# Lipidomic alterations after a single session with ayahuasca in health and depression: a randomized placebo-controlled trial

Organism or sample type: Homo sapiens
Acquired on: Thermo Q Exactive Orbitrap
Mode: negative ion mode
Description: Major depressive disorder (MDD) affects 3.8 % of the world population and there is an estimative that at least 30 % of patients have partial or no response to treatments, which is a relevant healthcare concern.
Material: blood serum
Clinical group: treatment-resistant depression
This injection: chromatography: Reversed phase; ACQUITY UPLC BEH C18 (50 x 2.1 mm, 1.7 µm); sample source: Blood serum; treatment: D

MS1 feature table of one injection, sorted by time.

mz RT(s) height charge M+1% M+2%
819.313 623 2.8e5 - - -
469.312 623 2.6e5 - - -
369.301 623 2.5e5 - - -
973.783 624 4.0e5 1 45 -
213.026 624 3.3e5 - - -
376.891 624 3.1e5 - - -
464.016 624 2.2e5 - - -
838.328 624 2.0e5 - - -
371.171 624 1.7e5 - - -
743.295 625 4.1e5 1 57 -
353.929 625 3.1e5 - - -
407.282 625 3.0e5 - - -
468.837 625 2.8e5 - - -
299.150 625 2.7e5 - - -
435.861 625 2.6e5 - - -
382.915 625 2.6e5 - - -
383.984 625 2.3e5 - - -
922.579 625 4.6e5 1 57 -
392.905 625 4.6e5 - - -
338.913 625 3.7e5 - - -
389.077 625 3.3e5 - - -
315.145 625 3.2e5 - - -
174.992 625 2.7e5 - - -
490.819 625 2.4e5 - - -
803.263 626 4.3e5 - - -
350.850 626 3.5e5 - - -
156.001 626 3.3e5 - - -
661.614 626 3.2e5 - - -
183.033 626 2.7e5 - - -
402.000 626 2.6e5 - - -
327.254 626 2.3e5 - - -
420.916 626 2.3e5 - - -
671.581 626 2.3e5 - - -
187.098 626 1.9e5 - - -
643.356 627 4.2e5 - - -
343.176 627 1.7e5 - - -
459.327 627 4.3e5 - - -
526.331 627 4.0e5 - - -
616.271 627 3.8e5 - - -
621.207 627 3.7e5 - - -
769.316 627 2.9e5 - - -
203.030 627 2.5e5 - - -
183.103 627 2.0e5 - - -
802.265 628 4.5e5 - - -
550.840 628 3.6e5 - - -
711.343 628 3.3e5 - - -
389.291 628 2.1e5 - - -
537.013 628 1.7e5 - - -
695.630 629 3.8e5 - - -
593.318 629 3.6e5 - - -
950.610 629 3.5e5 - - -
870.616 629 3.2e5 - - -
300.081 629 2.8e5 - - -
733.566 629 2.6e5 - - -
768.316 630 4.6e5 - - -
312.899 630 3.9e5 - - -
290.884 630 3.5e5 - - -
445.258 630 3.4e5 - - -
330.947 630 3.3e5 - - -
389.182 630 2.6e5 - - -
604.253 630 2.4e5 - - -
430.836 630 1.9e5 - - -
124.847 630 1.9e5 - - -
689.557 630 4.0e5 - - -
676.292 630 3.7e5 - - -
199.098 630 3.4e5 - - -
372.886 630 3.3e5 - - -
544.231 630 3.0e5 - - -
401.218 630 2.8e5 - - -
345.155 630 2.6e5 - - -
259.155 630 2.5e5 - - -
483.263 631 4.6e5 - - -
480.325 631 4.1e5 - - -
496.891 631 3.9e5 - - -
156.944 631 3.7e5 - - -
556.857 631 3.5e5 - - -
314.916 631 3.4e5 - - -
437.025 631 2.5e5 - - -
561.326 631 2.3e5 - - -
375.203 631 2.2e5 - - -
610.806 631 2.1e5 - - -
294.888 632 4.5e5 - - -
268.901 632 3.1e5 - - -
557.301 632 2.9e5 - - -
416.942 632 2.3e5 - - -
217.087 632 2.3e5 - - -
382.377 632 2.2e5 - - -
598.351 632 4.4e5 - - -
412.950 632 4.0e5 - - -
284.030 632 3.7e5 - - -
635.324 632 3.6e5 - - -
661.526 632 3.4e5 - - -
534.821 632 2.8e5 - - -
632.844 632 2.5e5 - - -
417.322 632 2.4e5 - - -
124.849 632 1.9e5 - - -
217.089 632 1.9e5 - - -
465.335 633 3.6e5 - - -
318.037 633 2.8e5 - - -
597.217 633 2.8e5 - - -
925.631 633 2.6e5 - - -
415.888 633 2.6e5 - - -
512.856 633 2.6e5 - - -
259.119 633 2.3e5 - - -
112.982 633 2.0e5 - - -
535.386 634 4.9e5 - - -
621.474 634 4.3e5 - - -
407.283 634 4.1e5 - - -
442.980 634 3.8e5 - - -
317.197 634 2.6e5 - - -
195.933 634 2.5e5 - - -
568.353 634 4.4e5 - - -
510.918 634 3.5e5 - - -
483.001 634 2.4e5 - - -
198.976 634 2.3e5 - - -
567.378 635 4.3e5 - - -
315.927 635 3.7e5 - - -
561.452 635 3.3e5 - - -
371.171 635 2.5e5 - - -
341.196 635 2.3e5 - - -
291.008 636 3.9e5 - - -
209.004 636 3.9e5 - - -
252.979 636 3.8e5 - - -
256.946 636 3.7e5 - - -
396.983 636 3.7e5 - - -
667.316 636 3.6e5 - - -
334.938 636 3.1e5 - - -
769.367 636 2.6e5 - - -
338.239 636 2.0e5 - - -
121.944 637 4.8e5 - - -
141.023 637 4.7e5 - - -
373.010 637 4.2e5 - - -
491.246 637 3.7e5 - - -
766.288 637 3.5e5 - - -
316.924 637 3.2e5 - - -
328.959 637 3.2e5 - - -
314.873 637 3.0e5 - - -
331.176 637 2.7e5 - - -
469.312 637 2.7e5 - - -
440.950 637 2.5e5 - - -
268.902 637 2.4e5 - - -
172.142 637 2.2e5 - - -
711.304 637 4.6e5 - - -
255.949 637 4.2e5 - - -
697.327 637 3.4e5 - - -
336.952 637 3.2e5 - - -
457.999 637 3.1e5 - - -
366.270 637 3.0e5 - - -
612.367 637 2.7e5 - - -
500.916 637 2.3e5 - - -
302.999 638 4.8e5 - - -
545.457 638 4.5e5 - - -
428.915 638 4.2e5 - - -
725.284 638 3.7e5 - - -
435.861 638 2.6e5 - - -
378.985 638 2.5e5 - - -
371.208 638 2.4e5 - - -
301.011 638 2.4e5 - - -
724.288 639 4.2e5 - - -
556.857 639 3.5e5 - - -
174.992 639 3.1e5 - - -
402.997 639 2.8e5 - - -
276.959 639 2.7e5 - - -
144.111 639 2.0e5 - - -
643.555 639 4.4e5 - - -
686.569 639 4.1e5 - - -
380.033 639 3.9e5 - - -
693.339 639 3.1e5 - - -
113.061 639 2.5e5 - - -
670.574 640 4.7e5 - - -
196.994 640 4.0e5 - - -
140.972 640 2.4e5 - - -
713.300 640 2.1e5 - - -
547.260 640 1.8e5 - - -
276.943 641 4.8e5 - - -
418.967 641 3.7e5 - - -
743.334 641 2.8e5 - - -
151.040 641 2.8e5 - - -
216.918 641 2.7e5 - - -
466.471 641 3.1e5 - - -
283.192 641 2.8e5 - - -
703.661 641 2.8e5 - - -
376.891 641 2.3e5 - - -
298.247 641 2.3e5 - - -
402.000 641 2.2e5 - - -
611.365 642 4.9e5 - - -
494.899 642 4.6e5 - - -
750.304 642 4.1e5 - - -
688.311 642 3.6e5 - - -
275.972 642 2.8e5 - - -
229.108 642 2.6e5 - - -
254.907 642 2.6e5 - - -
276.968 642 2.2e5 - - -
319.034 642 1.9e5 - - -
762.508 643 4.9e5 1 47 -
807.333 643 2.3e5 - - -
314.873 643 2.1e5 - - -
416.976 644 4.6e5 - - -
202.029 644 4.3e5 - - -
285.271 644 3.1e5 - - -
434.952 644 2.2e5 - - -
334.993 644 4.1e5 - - -
259.155 644 3.9e5 - - -
612.367 644 3.4e5 - - -
597.349 644 3.3e5 - - -
651.521 645 4.8e5 - - -
705.676 645 4.3e5 - - -
215.129 645 2.3e5 - - -
216.994 646 5.0e5 - - -
300.081 646 4.5e5 - - -
141.011 646 4.5e5 - - -
309.205 646 3.3e5 - - -
204.000 646 2.9e5 - - -
150.002 646 2.7e5 - - -
456.934 646 2.7e5 - - -
552.364 646 2.2e5 - - -
813.337 646 2.0e5 - - -
549.525 647 3.4e5 - - -
517.301 647 3.2e5 - - -
874.304 647 3.1e5 - - -
202.997 647 2.7e5 - - -
396.876 647 2.6e5 - - -
217.088 647 2.3e5 - - -
429.213 647 2.3e5 - - -
228.045 647 2.0e5 - - -
216.004 647 3.6e5 - - -
318.037 647 3.6e5 - - -
873.303 647 3.4e5 - - -
749.702 647 3.3e5 - - -
314.981 647 2.9e5 - - -
402.998 647 2.8e5 - - -
252.979 647 2.5e5 - - -
259.119 647 2.4e5 - - -
445.243 647 2.3e5 - - -
223.028 647 1.9e5 - - -
478.934 648 4.4e5 - - -
440.949 648 3.8e5 - - -
487.290 648 3.5e5 - - -
297.008 648 3.4e5 - - -
328.885 648 3.2e5 - - -
483.002 648 2.3e5 - - -
574.965 649 4.8e5 - - -
875.301 649 2.7e5 - - -
503.286 649 2.2e5 - - -
229.144 649 1.9e5 - - -
839.326 649 3.0e5 - - -
478.986 649 2.6e5 - - -
500.916 649 2.5e5 - - -
391.306 649 2.2e5 - - -
216.916 649 1.9e5 - - -
372.886 650 3.5e5 - - -
561.326 650 2.1e5 - - -
224.993 650 1.7e5 - - -
275.026 651 2.7e5 - - -
186.114 651 2.5e5 - - -
492.962 651 4.8e5 - - -
647.635 651 2.9e5 - - -
183.033 651 2.4e5 - - -
403.234 651 2.3e5 - - -
531.283 652 3.8e5 - - -
494.503 652 3.6e5 - - -
285.026 652 3.3e5 - - -
745.708 652 2.9e5 - - -
738.508 652 2.9e5 - - -
254.907 652 1.8e5 - - -
168.914 653 2.6e5 - - -
345.228 654 2.5e5 - - -
315.181 654 2.4e5 - - -
301.129 654 2.4e5 - - -
803.750 654 2.1e5 - - -
489.271 654 2.0e5 - - -
141.022 654 4.7e5 - - -
394.980 654 4.2e5 - - -
747.723 654 3.9e5 - - -
389.290 654 1.9e5 - - -
866.595 655 3.0e5 - - -
416.942 655 2.7e5 - - -
358.962 655 2.3e5 - - -
605.463 656 3.3e5 - - -
661.526 656 3.2e5 - - -
300.081 656 2.9e5 - - -
290.883 656 2.8e5 - - -
378.985 656 2.8e5 - - -
487.290 656 2.6e5 - - -
327.145 656 2.5e5 - - -
328.959 656 2.3e5 - - -
206.994 656 2.1e5 - - -
791.750 656 3.5e5 - - -
510.918 656 2.5e5 - - -
529.463 657 4.1e5 - - -
759.404 657 3.4e5 - - -
433.244 657 2.6e5 - - -
457.245 657 1.8e5 - - -
141.023 658 4.7e5 - - -
298.247 658 2.4e5 - - -
380.033 658 2.3e5 - - -
660.554 658 2.1e5 - - -
925.810 659 4.9e5 1 43 -
508.518 659 4.1e5 - - -
549.365 659 3.0e5 - - -
198.976 659 2.8e5 - - -
485.308 659 2.8e5 - - -
424.425 659 2.4e5 - - -
598.938 659 1.9e5 - - -
125.043 659 3.2e5 - - -
459.260 659 2.7e5 - - -
313.129 659 2.6e5 - - -
760.405 659 2.1e5 - - -
209.969 659 2.1e5 - - -
627.560 660 4.9e5 - - -
213.113 660 2.3e5 - - -
213.016 660 2.2e5 - - -
403.270 660 2.1e5 - - -
706.636 661 4.3e5 - - -
350.948 661 3.1e5 - - -
489.271 661 2.7e5 - - -
257.052 661 2.7e5 - - -
952.829 661 2.4e5 - - -
216.918 661 2.2e5 - - -
216.994 661 4.3e5 - - -
363.203 661 2.5e5 - - -
341.233 661 2.1e5 - - -
225.113 662 3.2e5 - - -
931.513 662 2.9e5 - - -
227.129 662 2.9e5 - - -
215.165 662 2.4e5 - - -
215.010 662 2.1e5 - - -
237.993 663 2.7e5 - - -
333.192 663 2.0e5 - - -
231.087 663 1.9e5 - - -
211.134 663 2.6e5 - - -
306.027 664 3.1e5 - - -
196.994 664 2.8e5 - - -
224.993 664 2.7e5 - - -
361.224 664 2.6e5 - - -
419.240 664 2.5e5 - - -
415.198 665 3.4e5 - - -
301.130 665 3.0e5 - - -
879.530 665 3.0e5 - - -
338.239 665 2.8e5 - - -
457.245 665 2.7e5 - - -
325.238 665 2.5e5 - - -
125.995 665 2.0e5 - - -
684.597 666 4.8e5 - - -
550.565 666 4.0e5 - - -
789.769 666 3.5e5 - - -
361.187 666 3.5e5 - - -
980.563 666 3.4e5 - - -
299.186 666 2.9e5 - - -
853.535 666 2.8e5 - - -
447.271 666 2.7e5 - - -
173.118 666 2.6e5 - - -
889.513 666 2.6e5 - - -
300.081 666 2.5e5 - - -
206.994 666 2.4e5 - - -
733.743 666 1.8e5 - - -
913.556 666 4.8e5 - - -
433.208 666 3.6e5 - - -
153.092 666 2.5e5 - - -
776.575 667 4.3e5 - - -
708.652 667 3.3e5 - - -
829.801 667 1.8e5 - - -
248.080 668 3.2e5 - - -
982.559 668 2.8e5 - - -
523.256 668 2.5e5 - - -
375.239 668 2.4e5 - - -
831.816 668 2.4e5 - - -
914.558 668 4.0e5 - - -
503.286 668 3.5e5 - - -
1007.583 668 2.8e5 - - -
379.198 668 2.7e5 - - -
478.934 669 3.0e5 - - -
101.061 669 2.4e5 - - -
1004.609 669 2.4e5 - - -
1004.555 670 3.9e5 - - -
285.271 670 3.2e5 - - -
615.270 670 3.2e5 - - -
309.174 670 3.0e5 - - -
387.166 670 2.3e5 - - -
464.016 671 3.5e5 - - -
953.553 671 3.4e5 - - -
419.240 671 3.2e5 - - -
915.560 671 3.1e5 - - -
919.569 671 2.4e5 - - -
877.574 671 2.2e5 - - -
351.252 671 2.5e5 - - -
1003.553 672 4.7e5 - - -
839.574 672 4.3e5 - - -
469.029 672 4.2e5 - - -
301.011 672 2.8e5 - - -
1006.581 672 2.6e5 - - -
621.001 672 2.2e5 - - -
881.622 673 4.3e5 1 61 -
926.578 673 3.8e5 - - -
925.577 673 3.6e5 - - -
782.591 673 3.6e5 - - -
954.555 673 3.1e5 - - -
748.584 673 3.1e5 - - -
301.202 673 2.6e5 - - -
125.043 673 2.5e5 - - -
